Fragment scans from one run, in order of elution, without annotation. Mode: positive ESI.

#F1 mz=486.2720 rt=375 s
          Mass  Rel. Int. (%)
       140.112             14
       166.090             14
       182.086             25
       329.156             14
       345.153             21
       346.159             40
       361.184             89
       362.189             20
       426.247             15
       486.273            100

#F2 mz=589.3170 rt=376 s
          Mass  Rel. Int. (%)
       297.131             36
       298.136              9
       404.209              9
       405.214              8
       462.215             20
       463.218             18
       464.230            100
       465.234             30
       466.245             26
       589.319             19

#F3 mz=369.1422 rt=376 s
          Mass  Rel. Int. (%)
       117.036             16
       145.032             71
       146.037             12
       149.063             15
       177.060            100
       178.068             25
       230.097              9
       253.096             10
       285.125             10
       303.093              9

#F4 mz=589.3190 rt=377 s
          Mass  Rel. Int. (%)
       297.131             35
       344.187              9
       360.220              9
       404.210             10
       462.211             28
       463.220             17
       464.230            100
       465.234             32
       466.243             23
       589.318             17

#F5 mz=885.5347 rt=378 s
          Mass  Rel. Int. (%)
       103.127              5
       299.148              7
       343.174              8
       344.173              6
       461.194              6
       468.259              5
       713.758              5
       760.455             15
       883.510             14
       885.540            100

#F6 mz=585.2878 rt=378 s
          Mass  Rel. Int. (%)
       297.129             59
       344.188             21
       346.204             26
       360.218             23
       390.186             26
       405.208             28
       419.230             31
       462.216            100
       463.223             61
       464.230             78

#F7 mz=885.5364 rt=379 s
          Mass  Rel. Int. (%)
       164.080              5
       343.175             11
       468.257              5
       591.338              8
       593.358              7
       633.341              5
       760.453             15
       761.463              7
       883.524              7
       885.533            100

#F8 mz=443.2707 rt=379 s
          Mass  Rel. Int. (%)
       126.096             64
       136.078             24
       164.075             22
       168.109             33
       173.136             24
       177.134             22
       283.162             27
       293.198             23
       343.175            100
       344.176             28

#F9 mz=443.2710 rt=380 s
          Mass  Rel. Int. (%)
       122.076             22
       124.075             19
       126.096             27
       150.094             20
       164.081             20
       177.066             20
       227.077             20
       343.176            100
       344.183             28
       345.192             23

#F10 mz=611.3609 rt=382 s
          Mass  Rel. Int. (%)
       126.098              5
       180.107            100
       181.108             11
       287.143              7
       303.177             12
       305.195              6
       319.175              7
       361.182              7
       362.184              6
       486.271             10

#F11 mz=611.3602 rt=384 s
          Mass  Rel. Int. (%)
       150.097             17
       166.091             19
       168.108             21
       180.107            100
       181.109             21
       305.192             13
       319.174             15
       468.267             11
       486.271             13
       593.347             16

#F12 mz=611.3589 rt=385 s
          Mass  Rel. Int. (%)
       108.083             15
       150.096             27
       166.091             29
       168.106            100
       169.110             19
       180.107             57
       275.183             55
       276.180             21
       293.195             67
       294.193             22

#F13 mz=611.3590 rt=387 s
          Mass  Rel. Int. (%)
       108.086             23
       150.096             46
       166.093             16
       168.106            100
       169.109             16
       180.106             30
       275.182             60
       276.184             17
       293.194             79
       294.197             20

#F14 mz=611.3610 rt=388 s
          Mass  Rel. Int. (%)
       108.085              7
       150.096             36
       168.107            100
       169.110             10
       180.108             13
       233.167             10
       275.183             40
       276.185              7
       293.195             84
       294.196             14

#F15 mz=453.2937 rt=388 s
          Mass  Rel. Int. (%)
       136.075              8
       144.093              8
       173.137              7
       185.104              8
       199.079              8
       227.073              7
       344.180             10
       352.266              7
       393.268             22
       453.298            100

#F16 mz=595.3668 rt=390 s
          Mass  Rel. Int. (%)
       124.089             30
       166.094             40
       180.108             28
       251.180             23
       290.162             24
       345.190             61
       470.274            100
       472.273             26
       593.347             24
       595.363             75

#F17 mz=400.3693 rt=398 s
          Mass  Rel. Int. (%)
       159.065              4
       168.106              5
       171.022              4
       180.101              4
       196.130              5
       258.118              5
       273.142              4
       398.294              4
       398.354             59
       400.369            100

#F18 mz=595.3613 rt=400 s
          Mass  Rel. Int. (%)
       180.109             19
       277.100             18
       305.138             20
       345.189             41
       346.188             30
       365.148             19
       470.275            100
       471.284             47
       593.349             21
       595.364             83

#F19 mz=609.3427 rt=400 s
          Mass  Rel. Int. (%)
       150.092             27
       168.106             50
       275.177             21
       293.190             20
       301.160             21
       317.156             34
       331.172             23
       484.254            100
       485.256             31
       609.338             15

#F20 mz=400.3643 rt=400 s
          Mass  Rel. Int. (%)
       105.071              5
       159.008              6
       161.131              6
       168.102              9
       201.176              5
       237.046              6
       283.221              5
       357.244              5
       398.348             42
       400.365            100

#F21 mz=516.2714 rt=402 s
          Mass  Rel. Int. (%)
       133.086             15
       152.106             29
       301.153             15
       345.147            100
       346.150             29
       359.161             93
       360.162             28
       391.187             15
       484.245             80
       485.246             17

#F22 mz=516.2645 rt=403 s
          Mass  Rel. Int. (%)
       152.106             30
       236.109             18
       345.140             96
       346.146             26
       359.154             98
       360.159             25
       391.181             15
       469.221             18
       484.241            100
       485.249             21

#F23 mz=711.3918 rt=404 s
          Mass  Rel. Int. (%)
       102.070             11
       124.078             11
       133.084             16
       146.087             10
       168.103             11
       177.110             14
       182.079             15
       279.129            100
       280.136             37
       446.331             27

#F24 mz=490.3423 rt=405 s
          Mass  Rel. Int. (%)
       161.087             21
       255.208             30
       273.215             57
       274.216             30
       383.285             52
       412.313             53
       430.324            100
       431.325             34
       472.341             34
       490.348             34

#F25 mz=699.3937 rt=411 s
          Mass  Rel. Int. (%)
        69.931              7
       197.095              7
       279.134            100
       279.181              9
       280.137             17
       281.081              9
       283.144              6
       291.167              9
       443.233              6
       506.175              7

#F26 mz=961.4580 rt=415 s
          Mass  Rel. Int. (%)
       155.070             46
       177.054             67
       411.151             52
       413.160             30
       536.241             36
       624.310             36
       785.419             33
       818.368            100
       819.361             31
       961.461             44

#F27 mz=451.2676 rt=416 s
          Mass  Rel. Int. (%)
       135.084             27
       145.101             29
       207.117             33
       250.225             22
       341.245             24
       351.179             27
       351.256             22
       359.244             23
       412.109             23
       451.267            100

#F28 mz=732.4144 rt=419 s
          Mass  Rel. Int. (%)
       110.077             12
       177.058             12
       229.157             11
       279.136            100
       280.138             31
       281.134             13
       294.194             11
       380.187             14
       457.092             11
       488.352             30

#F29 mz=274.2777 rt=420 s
          Mass  Rel. Int. (%)
       106.089             10
       107.089              4
       110.073              5
       143.050              4
       201.056              6
       211.982              5
       230.253              8
       256.267             31
       257.274              6
       274.278            100

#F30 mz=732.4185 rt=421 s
          Mass  Rel. Int. (%)
       147.043             21
       279.139            100
       280.136             37
       325.165             18
       344.743             20
       393.263             19
       488.351             21
       524.282             21
       569.256             18
       642.678             17

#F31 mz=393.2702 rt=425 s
          Mass  Rel. Int. (%)
       161.136             21
       173.138             21
       186.140             23
       190.087             23
       205.109             22
       225.167             18
       242.123             18
       246.095             20
       333.244             19
       393.269            100

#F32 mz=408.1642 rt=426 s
          Mass  Rel. Int. (%)
       132.081             12
       136.078             12
       143.091             15
       217.082             10
       235.090             11
       263.087            100
       264.091             28
       281.099             18
       291.084             11
       309.088             20

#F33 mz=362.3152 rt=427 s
          Mass  Rel. Int. (%)
        91.059             36
       133.110              5
       150.104              6
       168.094              6
       200.063              5
       270.250             76
       271.254             17
       345.136              5
       360.259              6
       362.314            100

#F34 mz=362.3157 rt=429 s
          Mass  Rel. Int. (%)
        91.059             23
       110.075             13
       114.098             10
       119.089             27
       123.886             11
       165.057              9
       223.132              9
       270.251            100
       271.257             21
       362.315             77

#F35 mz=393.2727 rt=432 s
          Mass  Rel. Int. (%)
       133.107             11
       135.122             17
       151.119             11
       180.102             11
       196.117             17
       235.173             12
       333.255             17
       338.250             11
       391.257             27
       393.272            100

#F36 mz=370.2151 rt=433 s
          Mass  Rel. Int. (%)
       117.037             24
       123.116             21
       132.016             31
       145.032             79
       149.065             22
       177.060            100
       178.061             21
       253.092             22
       324.211             28
       370.217             31

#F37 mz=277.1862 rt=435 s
          Mass  Rel. Int. (%)
       115.055             21
       117.074             73
       137.064             36
       143.048             30
       145.069             48
       149.029             31
       162.073             23
       175.080             25
       177.095            100
       275.286             28

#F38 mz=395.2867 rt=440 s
          Mass  Rel. Int. (%)
       155.074             22
       233.781             13
       253.153             16
       272.137             18
       275.123             14
       299.159             14
       335.260             30
       393.231             13
       393.272             90
       395.286            100

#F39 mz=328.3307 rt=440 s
          Mass  Rel. Int. (%)
       131.092              7
       137.072             12
       174.205              7
       181.109              8
       186.155              8
       186.227             10
       188.168             19
       250.252              7
       310.289              7
       328.330            100

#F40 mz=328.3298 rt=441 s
          Mass  Rel. Int. (%)
       126.922             12
       135.123             11
       147.081             15
       184.207             11
       186.226             24
       189.131             10
       211.086             10
       229.070             10
       243.177             11
       328.328            100

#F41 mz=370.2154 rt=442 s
          Mass  Rel. Int. (%)
       117.037             25
       132.017             13
       137.067             12
       145.033             61
       146.036             14
       161.064             12
       177.060            100
       178.063             19
       285.122             36
       310.193             16

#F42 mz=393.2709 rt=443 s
          Mass  Rel. Int. (%)
       109.105             14
       121.108             13
       133.106             17
       145.104             14
       147.122             17
       161.135             17
       215.184             23
       327.275             23
       391.247             16
       393.270            100

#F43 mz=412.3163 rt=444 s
          Mass  Rel. Int. (%)
       118.055             84
       119.064             28
       133.105             29
       187.146             24
       199.155             22
       241.062             24
       273.046             33
       294.254             50
       333.353             22
       394.311            100

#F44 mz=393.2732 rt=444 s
          Mass  Rel. Int. (%)
       107.090             28
       145.105             31
       147.122             30
       201.169             33
       215.185            100
       216.187             28
       327.276             66
       328.282             27
       355.273             46
       393.270             65

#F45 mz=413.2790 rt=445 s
          Mass  Rel. Int. (%)
       118.054             16
       133.106              7
       157.108              6
       198.157              6
       255.218              7
       273.046              6
       294.248              8
       394.304             13
       411.281              6
       413.278            100

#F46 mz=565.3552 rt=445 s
          Mass  Rel. Int. (%)
       122.100             27
       180.107             28
       210.223             22
       247.186             29
       273.167             84
       274.167             26
       275.180             28
       291.179            100
       441.275             26
       563.359             27

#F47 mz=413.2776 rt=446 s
          Mass  Rel. Int. (%)
       118.054             34
       133.071              8
       177.167              7
       185.141             12
       189.134             12
       234.227              7
       270.141              7
       294.250             13
       394.305              9
       413.279            100

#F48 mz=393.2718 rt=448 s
          Mass  Rel. Int. (%)
       133.105             28
       145.104             31
       147.120             38
       201.168             33
       213.172             26
       215.185            100
       216.189             33
       327.276             79
       355.272             52
       393.269             60

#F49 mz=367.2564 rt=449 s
          Mass  Rel. Int. (%)
       131.017             16
       137.059             26
       145.033            100
       147.118             17
       149.061             29
       177.059             92
       250.257             29
       251.259             25
       253.092             17
       350.313             32

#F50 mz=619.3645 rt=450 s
          Mass  Rel. Int. (%)
       133.068             29
       148.079             38
       177.057             23
       180.106             21
       202.090            100
       315.176            100
       316.181             24
       327.179             74
       540.021             38
       619.363             70

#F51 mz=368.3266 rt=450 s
          Mass  Rel. Int. (%)
       117.037             26
       134.107             23
       137.064             22
       145.034             58
       146.040             31
       149.061             24
       177.059            100
       250.261             26
       253.091             23
       350.316             47

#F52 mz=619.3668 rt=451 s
          Mass  Rel. Int. (%)
       167.111             16
       180.108             23
       202.092             39
       243.165             18
       263.141             16
       315.177            100
       316.185             42
       327.178             22
       355.271             18
       540.021             26

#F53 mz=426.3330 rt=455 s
          Mass  Rel. Int. (%)
        95.092              8
       110.102              7
       126.102              8
       149.138             10
       150.135              7
       262.259             29
       308.267            100
       308.312              9
       309.269             27
       310.275             10

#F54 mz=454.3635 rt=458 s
          Mass  Rel. Int. (%)
       101.065             11
       107.053             17
       126.094             12
       141.057             19
       151.075             12
       159.120             16
       263.089             20
       336.297            100
       337.301             30
       413.278             32

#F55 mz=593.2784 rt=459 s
          Mass  Rel. Int. (%)
       120.085              9
       145.101             10
       160.078              8
       180.108             20
       199.153              8
       306.217              9
       308.134            100
       309.137             14
       310.147             10
       465.337              7

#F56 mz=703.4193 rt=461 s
          Mass  Rel. Int. (%)
       136.081              8
       182.083              7
       187.110              7
       279.141            100
       280.145             15
       286.152              8
       308.133              9
       413.276              9
       421.145              7
       430.354             17

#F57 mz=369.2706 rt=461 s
          Mass  Rel. Int. (%)
       136.057             14
       145.032             68
       161.064             21
       162.034             13
       177.058            100
       196.112             13
       209.138             16
       225.097             15
       285.118             14
       369.269             37

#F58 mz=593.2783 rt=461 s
          Mass  Rel. Int. (%)
       168.835              7
       180.106             27
       229.158              8
       308.134            100
       309.133             24
       326.146             12
       345.177             11
       470.273              8
       590.395              8
       591.377              8

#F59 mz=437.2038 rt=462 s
          Mass  Rel. Int. (%)
       107.089              7
       120.083              8
       135.124              7
       159.122             12
       187.152              7
       201.171             11
       211.114              7
       381.322              8
       399.340              8
       437.204            100

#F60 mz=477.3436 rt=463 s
          Mass  Rel. Int. (%)
       105.076              3
       107.090              3
       135.085              3
       141.070            100
       142.072             11
       147.122              4
       417.322             20
       418.331              9
       429.235              3
       477.345             70

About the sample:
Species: Homo sapiens
Instrument: maXis
Study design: MS/MS data were collected from human stool samples in a time course study.
Material: stool
Method: maXis instrument, MS/MS
Title: Human Stool Study from Human Stool
